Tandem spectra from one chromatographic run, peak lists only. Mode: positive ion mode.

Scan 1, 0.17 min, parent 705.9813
SMALL PEAKS (below 10%)	622.0236,582.0106,685.9784
MID-SIZE PEAKS (10-50%)	705.9818,602.0214,645.0085
BIG PEAKS (above 50% of base peak)	644.0118

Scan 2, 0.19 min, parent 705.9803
SMALL PEAKS (below 10%)	691.9940,583.0195,524.9065,668.0093,336.9203,412.9250,562.0083,411.9203,670.9899,202.9734,404.9344,410.9268,519.9988,526.9020,384.9156
MID-SIZE PEAKS (10-50%)	582.0146,688.0089,691.0089,669.9934,540.0036,705.9860,603.0200,645.0122,622.0337,689.0063
BIG PEAKS (above 50% of base peak)	602.0210,644.0094,690.0024

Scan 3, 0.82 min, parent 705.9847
SMALL PEAKS (below 10%)	685.9831,603.0236,622.0270
MID-SIZE PEAKS (10-50%)	602.0256,705.9788,645.0147
BIG PEAKS (above 50% of base peak)	644.0092

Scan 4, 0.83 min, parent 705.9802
SMALL PEAKS (below 10%)	603.0120,646.0203
MID-SIZE PEAKS (10-50%)	705.9810,645.0198,602.0202
BIG PEAKS (above 50% of base peak)	644.0107

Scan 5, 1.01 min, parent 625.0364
SMALL PEAKS (below 10%)	477.9893
MID-SIZE PEAKS (10-50%)	623.0317,540.0064
BIG PEAKS (above 50% of base peak)	622.0287

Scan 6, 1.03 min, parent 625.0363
SMALL PEAKS (below 10%)	477.9902
MID-SIZE PEAKS (10-50%)	623.0318,540.0062
BIG PEAKS (above 50% of base peak)	622.0286

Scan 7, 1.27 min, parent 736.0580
SMALL PEAKS (below 10%)	623.0352,602.0330,115.0381
MID-SIZE PEAKS (10-50%)	645.0114,377.0168
BIG PEAKS (above 50% of base peak)	644.0107,622.0315

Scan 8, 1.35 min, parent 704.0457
SMALL PEAKS (below 10%)	645.0071,622.0389
MID-SIZE PEAKS (10-50%)	602.0219
BIG PEAKS (above 50% of base peak)	644.0088

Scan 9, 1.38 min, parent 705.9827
SMALL PEAKS (below 10%)	622.0302,603.0212
MID-SIZE PEAKS (10-50%)	602.0264,705.9885,645.0138
BIG PEAKS (above 50% of base peak)	644.0088

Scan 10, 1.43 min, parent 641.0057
MID-SIZE PEAKS (10-50%)	622.0189,558.0143,318.4938
BIG PEAKS (above 50% of base peak)	602.0223

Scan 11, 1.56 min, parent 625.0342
SMALL PEAKS (below 10%)	477.9903
MID-SIZE PEAKS (10-50%)	623.0318,540.0070
BIG PEAKS (above 50% of base peak)	622.0290

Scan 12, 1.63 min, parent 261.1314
SMALL PEAKS (below 10%)	140.9200
MID-SIZE PEAKS (10-50%)	131.0021
BIG PEAKS (above 50% of base peak)	261.1312

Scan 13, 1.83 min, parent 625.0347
MID-SIZE PEAKS (10-50%)	623.0322,540.0062
BIG PEAKS (above 50% of base peak)	622.0288

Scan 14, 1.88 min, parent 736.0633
SMALL PEAKS (below 10%)	645.0084,377.0172,602.0233,623.0411
MID-SIZE PEAKS (10-50%)	622.0284,131.0015,115.0361
BIG PEAKS (above 50% of base peak)	644.0114

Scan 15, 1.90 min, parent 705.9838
SMALL PEAKS (below 10%)	645.0103,622.0244
MID-SIZE PEAKS (10-50%)	705.9833,602.0251
BIG PEAKS (above 50% of base peak)	644.0114

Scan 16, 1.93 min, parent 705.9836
SMALL PEAKS (below 10%)	685.9928
MID-SIZE PEAKS (10-50%)	705.9793,602.0232,645.0197
BIG PEAKS (above 50% of base peak)	644.0103

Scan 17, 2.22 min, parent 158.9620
SMALL PEAKS (below 10%)	142.0640,130.0648,144.0747,116.0618,115.0526,157.0857,72.9398,131.0686,128.0510,156.0792
MID-SIZE PEAKS (10-50%)	117.0583
BIG PEAKS (above 50% of base peak)	143.0734

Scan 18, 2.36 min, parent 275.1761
SMALL PEAKS (below 10%)	151.0370,112.1121
MID-SIZE PEAKS (10-50%)	204.1035,119.0489,148.0475
BIG PEAKS (above 50% of base peak)	147.0434

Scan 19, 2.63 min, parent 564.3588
SMALL PEAKS (below 10%)	322.9709,277.1015,283.1111,358.9943,89.0643,177.1109,492.9583
MID-SIZE PEAKS (10-50%)	108.0444
BIG PEAKS (above 50% of base peak)	285.0207,156.0113

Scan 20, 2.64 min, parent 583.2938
SMALL PEAKS (below 10%)	358.9848,581.2975,108.0455,286.0215,328.9871,322.9731,297.1314,299.1510,301.1584,377.0007,475.9948,415.0104,209.0723
MID-SIZE PEAKS (10-50%)	558.0152,156.0135,285.0206,295.1493,525.3010
BIG PEAKS (above 50% of base peak)	583.2925

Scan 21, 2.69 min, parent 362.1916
MID-SIZE PEAKS (10-50%)	275.1364,145.0534,151.0398,219.1743,89.0592,189.0458,281.0925
BIG PEAKS (above 50% of base peak)	362.1910,202.1091

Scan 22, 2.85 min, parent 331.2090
SMALL PEAKS (below 10%)	124.1120,229.1353,105.0693,151.0384,123.0819,149.0623,202.1066,164.0827,243.1122,285.1219,110.0989
MID-SIZE PEAKS (10-50%)	257.1262,329.1945
BIG PEAKS (above 50% of base peak)	331.2084

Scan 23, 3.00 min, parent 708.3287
SMALL PEAKS (below 10%)	615.3002,467.2551,397.1850,411.2016,147.0443,612.2919
MID-SIZE PEAKS (10-50%)	708.3295,151.0394,410.1953,396.1804,611.2742
BIG PEAKS (above 50% of base peak)	613.2916,614.2950

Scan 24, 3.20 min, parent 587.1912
SMALL PEAKS (below 10%)	435.1471,343.1614,447.2124
MID-SIZE PEAKS (10-50%)	465.2240,175.0394,137.0600,463.1409,417.1297,339.0878,348.2065,231.0650,283.0964,587.1918,421.2374,445.1274,392.1952,259.0969,466.2324,558.0193,341.1014,311.0905,152.0428,406.2124,464.1424,389.1378,293.0830
BIG PEAKS (above 50% of base peak)	151.0390,464.2187

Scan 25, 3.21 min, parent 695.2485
SMALL PEAKS (below 10%)	259.0974,309.1109,152.0432,193.0501,321.1128,499.1801
MID-SIZE PEAKS (10-50%)	137.0605,471.1431
BIG PEAKS (above 50% of base peak)	151.0392

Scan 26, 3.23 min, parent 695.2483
SMALL PEAKS (below 10%)	259.0971,309.1108,193.0506
MID-SIZE PEAKS (10-50%)	137.0600,152.0425
BIG PEAKS (above 50% of base peak)	151.0395

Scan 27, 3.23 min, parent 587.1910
SMALL PEAKS (below 10%)	417.1346,389.1383,257.0804,553.1855,175.0396,587.1906,131.0506,283.0964,265.0851,419.1460,295.0953,281.0830,313.1088,401.1400,421.2331,346.1950,320.1077,333.1127
MID-SIZE PEAKS (10-50%)	137.0601,231.0665,297.1129,464.2183,465.2268,321.1131,199.0384,558.0118,429.1318
BIG PEAKS (above 50% of base peak)	151.0392

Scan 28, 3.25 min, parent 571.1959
SMALL PEAKS (below 10%)	243.1032,231.0616,342.1059,429.1355,177.1126,349.1412,333.1102,152.0412,271.0938,448.1437,376.1298,163.0758,210.1185,199.0473,389.1344,320.1130,306.0891,269.0764,153.0541,166.0893,385.1366,323.1213
MID-SIZE PEAKS (10-50%)	124.0805,137.0581,89.0591,297.1142,321.1135
BIG PEAKS (above 50% of base peak)	151.0394

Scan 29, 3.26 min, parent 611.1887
SMALL PEAKS (below 10%)	151.0410,167.0880,346.1454,177.1127,180.1045,401.1039,347.1578,359.1653,273.1595,303.1728,133.0859,360.1589,377.0930,483.2229,466.2296,269.1087
MID-SIZE PEAKS (10-50%)	301.1539,302.1596,166.0857
BIG PEAKS (above 50% of base peak)	611.1885,609.1741

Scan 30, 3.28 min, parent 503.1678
SMALL PEAKS (below 10%)	350.0697,261.1092,323.1277,95.0840,137.0583,501.1037,409.1878
MID-SIZE PEAKS (10-50%)	151.0397
BIG PEAKS (above 50% of base peak)	503.1679
